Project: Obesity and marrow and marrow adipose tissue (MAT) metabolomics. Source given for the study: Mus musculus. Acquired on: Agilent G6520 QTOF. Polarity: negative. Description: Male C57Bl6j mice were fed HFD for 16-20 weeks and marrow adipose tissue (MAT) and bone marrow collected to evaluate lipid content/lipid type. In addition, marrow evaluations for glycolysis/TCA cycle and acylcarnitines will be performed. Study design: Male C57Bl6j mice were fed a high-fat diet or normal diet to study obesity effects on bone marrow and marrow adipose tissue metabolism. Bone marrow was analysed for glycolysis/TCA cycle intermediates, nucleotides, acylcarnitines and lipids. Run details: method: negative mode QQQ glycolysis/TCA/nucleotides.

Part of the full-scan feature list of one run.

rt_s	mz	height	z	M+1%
1573	268.903	6.7e2	-	-
1573	518.848	3.9e2	-	-
1573	260.919	3.8e2	-	-
1575	440.874	6.0e2	-	-
1575	155.947	5.4e2	-	-
1575	536.811	4.3e2	-	-
1576	489.281	8.4e2	-	-
1576	291.086	5.2e2	-	-
1576	191.021	4.4e2	-	-
1578	136.936	4.4e2	-	-
1581	209.935	6.3e2	-	-
1581	290.910	6.3e2	-	-
1581	463.265	6.2e2	-	-
1581	535.811	6.0e2	-	-
1582	475.847	5.5e2	-	-
1582	594.778	4.5e2	-	-
1586	473.849	4.8e2	-	-
1589	346.879	5.0e2	-	-
1589	475.844	4.5e2	-	-
1590	330.921	9.1e2	-	-
1590	372.867	5.7e2	-	-
1590	276.934	4.9e2	-	-
1590	444.863	4.1e2	-	-
1591	398.862	7.8e2	-	-
1591	456.835	7.0e2	-	-
1591	430.837	6.4e2	-	-
1591	313.909	5.9e2	-	-
1591	470.258	5.4e2	-	-
1591	550.774	5.0e2	-	-
1591	515.285	4.8e2	-	-
1591	367.888	4.4e2	-	-
1592	290.907	4.8e2	-	-
1592	444.869	4.0e2	-	-
1597	332.919	6.6e2	-	-
1598	462.275	6.9e2	-	-
1599	397.865	8.0e2	-	-
1599	501.265	5.5e2	-	-
1599	505.284	4.3e2	-	-
1601	346.876	7.3e2	-	-
1605	477.261	4.8e2	-	-
1606	504.293	5.0e2	-	-
1608	338.897	7.8e2	-	-
1608	486.250	5.3e2	-	-
1610	314.907	6.7e2	-	-
1610	505.276	6.5e2	-	-
1610	531.300	5.9e2	-	-
1610	313.907	5.8e2	-	-
1610	256.240	4.8e2	-	-
1610	459.311	4.1e2	-	-
1610	490.801	3.8e2	-	-
1611	673.344	5.0e2	-	-
1614	230.989	7.3e2	-	-
1614	259.924	6.1e2	-	-
1614	472.252	6.1e2	-	-
1614	505.289	5.7e2	-	-
1615	268.904	7.6e2	-	-
1615	367.891	5.8e2	-	-
1615	418.230	5.8e2	-	-
1615	270.900	5.3e2	-	-
1615	445.245	5.2e2	-	-
1616	515.286	8.6e2	-	-
1616	348.876	7.1e2	-	-
1616	663.340	5.6e2	-	-
1616	661.370	5.3e2	-	-
1616	372.867	4.4e2	-	-
1616	398.861	4.1e2	-	-
1619	491.273	5.8e2	-	-
1619	94.981	5.8e2	-	-
1619	136.936	5.4e2	-	-
1619	460.235	4.5e2	-	-
1619	332.916	4.2e2	-	-
1620	475.295	6.4e2	-	-
1620	214.915	5.5e2	-	-
1620	250.977	4.9e2	-	-
1620	681.352	4.4e2	-	-
1620	639.319	3.9e2	-	-
1621	313.911	5.5e2	-	-
1621	435.287	5.1e2	-	-
1621	276.934	4.5e2	-	-
1621	248.045	3.7e2	-	-
1622	485.269	6.5e2	-	-
1622	663.346	5.5e2	-	-
1622	368.885	3.8e2	-	-
1623	502.268	7.0e2	-	-
1623	345.089	6.9e2	-	-
1623	397.866	4.5e2	-	-
1624	591.337	5.0e2	-	-
1625	442.865	7.3e2	-	-
1625	588.959	6.0e2	-	-
1625	253.021	5.1e2	-	-
1625	488.967	3.9e2	-	-
1625	545.295	3.8e2	-	-
1626	538.962	4.7e2	-	-
1628	486.257	8.2e2	-	-
1628	418.233	8.2e2	-	-
1628	257.928	7.8e2	-	-
1628	663.339	7.5e2	-	-
1628	531.313	7.1e2	-	-
1628	155.946	6.7e2	-	-
1628	516.290	5.7e2	-	-
